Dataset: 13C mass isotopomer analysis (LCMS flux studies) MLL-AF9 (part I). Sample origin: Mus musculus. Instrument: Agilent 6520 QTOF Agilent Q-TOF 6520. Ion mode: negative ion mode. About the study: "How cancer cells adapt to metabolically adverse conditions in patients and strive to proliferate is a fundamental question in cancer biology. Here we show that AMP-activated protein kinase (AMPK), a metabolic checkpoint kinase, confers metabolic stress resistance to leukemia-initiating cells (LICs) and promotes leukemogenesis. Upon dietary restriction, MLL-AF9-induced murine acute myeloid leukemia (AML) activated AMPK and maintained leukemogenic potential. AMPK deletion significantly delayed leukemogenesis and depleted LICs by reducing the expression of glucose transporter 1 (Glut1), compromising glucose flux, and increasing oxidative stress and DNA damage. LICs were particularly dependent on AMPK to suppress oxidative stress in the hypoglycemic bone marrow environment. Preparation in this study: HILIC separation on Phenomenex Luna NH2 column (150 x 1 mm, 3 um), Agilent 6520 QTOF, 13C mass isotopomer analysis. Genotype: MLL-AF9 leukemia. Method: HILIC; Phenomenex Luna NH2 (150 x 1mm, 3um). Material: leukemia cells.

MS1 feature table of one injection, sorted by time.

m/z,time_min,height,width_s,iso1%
702.525,0.19,1.5e3,13,-
136.891,0.19,1.5e3,10,-
466.157,0.23,1.6e3,9,-
445.127,0.31,2.0e3,5,-
574.489,0.39,1.3e3,54,-
794.557,0.41,1.3e3,29,-
778.582,0.41,1.3e3,6,-
579.080,0.43,2.3e3,10,-
443.236,0.44,2.0e3,27,-
330.919,0.46,1.9e3,12,-
676.499,0.48,1.4e3,21,-
572.479,0.51,1.5e3,44,-
359.113,0.53,1.3e3,12,-
649.471,0.53,1.2e3,68,-
830.615,0.54,1.7e3,79,-
345.086,0.56,2.2e3,7,-
676.492,0.56,1.6e3,8,-
664.532,0.64,1.3e3,30,-
466.153,0.69,1.9e3,21,-
702.527,0.69,1.9e3,7,-
359.116,0.71,1.3e3,10,-
256.235,0.71,1.3e3,7,-
326.035,0.74,1.9e3,57,-
407.155,0.74,1.5e3,68,-
331.096,0.74,1.4e3,13,-
176.044,0.79,1.3e3,71,-
794.558,0.83,1.4e3,26,-
688.615,0.88,1.2e3,26,-
401.050,0.89,1.5e3,16,-
331.101,0.91,1.3e3,10,-
257.925,0.93,1.5e3,8,-
199.169,0.93,1.3e3,19,-
816.471,0.93,1.2e3,62,-
832.626,0.96,1.7e3,61,-
465.153,0.98,4.8e3,61,-
327.031,0.99,3.6e3,51,-
256.235,1.04,1.2e3,42,-
671.597,1.08,1.4e3,19,-
606.483,1.09,2.9e3,80,-
331.098,1.16,1.7e3,31,-
525.144,1.16,1.3e3,39,-
769.562,1.16,1.2e3,8,-
445.130,1.18,2.3e3,66,-
261.055,1.18,2.1e3,66,-
516.151,1.18,1.5e3,18,-
198.953,1.18,1.4e3,59,-
635.499,1.19,1.5e3,59,-
676.495,1.23,1.8e3,44,-
729.561,1.26,2.0e3,26,-
634.492,1.29,1.2e3,53,-
407.152,1.31,1.4e3,21,-
662.537,1.33,1.6e3,34,-
393.280,1.34,1.4e3,36,-
509.358,1.34,1.2e3,36,-
830.287,1.36,1.7e3,76,-
655.528,1.36,1.5e3,37,-
466.152,1.39,2.0e3,22,-
777.565,1.39,1.3e3,16,-
644.590,1.41,1.5e3,86,-
401.048,1.41,1.3e3,21,-
525.144,1.41,1.3e3,7,-
631.491,1.43,5.6e3,55,-
607.485,1.43,1.6e3,18,-
727.542,1.43,1.4e3,41,-
794.562,1.43,1.3e3,21,-
359.115,1.44,1.6e3,34,-
778.577,1.44,1.6e3,59,-
671.604,1.44,1.2e3,23,-
652.542,1.46,2.5e3,41,-
674.509,1.46,1.9e3,11,-
643.595,1.46,1.4e3,37,-
665.532,1.46,1.3e3,41,-
599.526,1.48,2.7e3,24,-
632.495,1.48,2.5e3,40,-
703.525,1.48,2.0e3,14,-
792.574,1.48,1.7e3,28,72
627.534,1.48,1.4e3,8,-
688.614,1.48,1.3e3,19,-
679.524,1.49,3.3e3,6,-
677.533,1.49,3.2e3,35,-
726.543,1.49,2.8e3,27,-
669.612,1.49,2.2e3,61,-
653.540,1.49,1.8e3,43,-
628.545,1.49,1.2e3,13,-
671.267,1.51,2.5e3,4,-
790.592,1.51,1.9e3,28,62
407.255,1.53,5.7e3,5,24
473.216,1.53,5.5e3,8,-
421.143,1.53,5.0e3,6,-
816.603,1.53,1.3e3,34,-
409.260,1.54,3.0e3,6,-
251.033,1.56,1.5e3,10,-
459.194,1.56,1.3e3,7,-
466.139,1.56,1.3e3,8,-
288.067,1.58,3.5e3,10,-
215.032,1.58,2.8e3,9,-
316.062,1.58,2.5e3,10,-
290.068,1.58,1.8e3,9,-
263.053,1.58,1.7e3,9,-
291.095,1.58,1.6e3,7,-
500.239,1.58,1.5e3,6,-
286.909,1.58,1.4e3,13,-
208.933,1.59,5.5e3,12,-
329.092,1.59,5.2e3,9,-
423.096,1.59,5.0e3,6,-
232.923,1.59,4.1e3,13,-
330.081,1.59,4.0e3,10,-
257.923,1.59,4.0e3,8,-
390.129,1.59,3.6e3,10,-
317.092,1.59,3.2e3,11,-
276.931,1.59,2.5e3,9,-
450.105,1.59,2.2e3,7,-
326.034,1.59,1.8e3,17,-
177.028,1.59,1.6e3,7,-
416.147,1.59,1.6e3,8,-
373.126,1.59,1.5e3,6,-
458.217,1.59,1.4e3,19,-
391.123,1.59,1.4e3,9,-
460.225,1.59,1.4e3,21,-
433.172,1.59,1.4e3,9,-
329.921,1.59,1.3e3,9,-
389.123,1.61,3.9e3,10,-
195.032,1.61,3.0e3,8,-
372.133,1.61,2.7e3,11,-
303.076,1.61,2.6e3,13,-
501.259,1.61,2.5e3,20,-
425.090,1.61,2.0e3,9,-
488.256,1.61,1.7e3,7,-
417.178,1.61,1.6e3,7,-
545.280,1.61,1.6e3,14,-
305.075,1.61,1.4e3,9,-
530.270,1.61,1.3e3,7,-
136.935,1.61,1.3e3,17,-
159.843,1.61,1.2e3,9,-
402.145,1.61,1.2e3,7,-
210.932,1.63,2.9e3,11,-
431.173,1.63,2.9e3,11,-
304.064,1.63,2.7e3,10,-
333.106,1.63,2.7e3,9,-
503.270,1.63,2.6e3,18,-
424.101,1.63,2.5e3,7,-
303.080,1.63,2.4e3,7,-
315.110,1.63,1.7e3,20,-
543.281,1.63,1.7e3,11,-
358.155,1.63,1.6e3,20,-
314.904,1.63,1.6e3,12,-
359.115,1.63,1.5e3,5,-
319.091,1.63,1.4e3,10,-
519.265,1.63,1.4e3,13,-
516.261,1.63,1.3e3,7,-
330.918,1.64,5.1e3,10,30
306.074,1.64,4.8e3,10,24
670.220,1.64,4.2e3,9,-
141.016,1.64,4.1e3,16,-
470.254,1.64,3.9e3,12,-
312.907,1.64,3.9e3,9,-
154.946,1.64,3.5e3,14,-
487.278,1.64,3.2e3,19,-
374.141,1.64,2.6e3,7,-
640.278,1.64,2.6e3,14,45
160.841,1.64,2.4e3,11,-
486.246,1.64,2.4e3,13,-
529.283,1.64,2.4e3,15,-
162.838,1.64,2.3e3,12,-
502.251,1.64,2.2e3,6,-
210.968,1.64,1.8e3,9,-
527.274,1.64,1.8e3,11,-
652.218,1.64,1.8e3,11,-
489.271,1.64,1.8e3,15,-
336.896,1.64,1.7e3,8,-
270.939,1.64,1.7e3,9,-
360.141,1.64,1.6e3,11,-
198.953,1.64,1.4e3,7,-
472.247,1.66,2.7e3,17,-
531.277,1.66,1.7e3,7,-
197.807,1.68,2.2e3,16,-
687.603,1.68,2.0e3,4,-
580.256,1.68,1.9e3,15,48
195.810,1.68,1.8e3,14,-
199.804,1.68,1.3e3,13,-
702.535,1.69,4.1e3,5,-
471.252,1.69,3.4e3,14,-
465.159,1.69,3.2e3,7,-
577.355,1.69,2.2e3,5,-
538.254,1.71,5.2e3,6,-
469.223,1.71,1.8e3,10,-
684.237,1.73,3.5e3,4,-
686.237,1.73,2.4e3,5,-
607.284,1.73,2.3e3,7,-
650.264,1.73,1.7e3,5,-
444.232,1.73,1.5e3,8,-
496.258,1.74,1.7e3,11,-
695.564,1.74,1.7e3,11,65
379.147,1.74,1.4e3,15,-
722.597,1.74,1.3e3,8,-
513.297,1.76,2.2e3,11,38
661.367,1.76,1.3e3,19,-
621.326,1.78,1.8e3,12,57
452.173,1.79,3.3e3,22,-
515.285,1.79,2.9e3,29,-
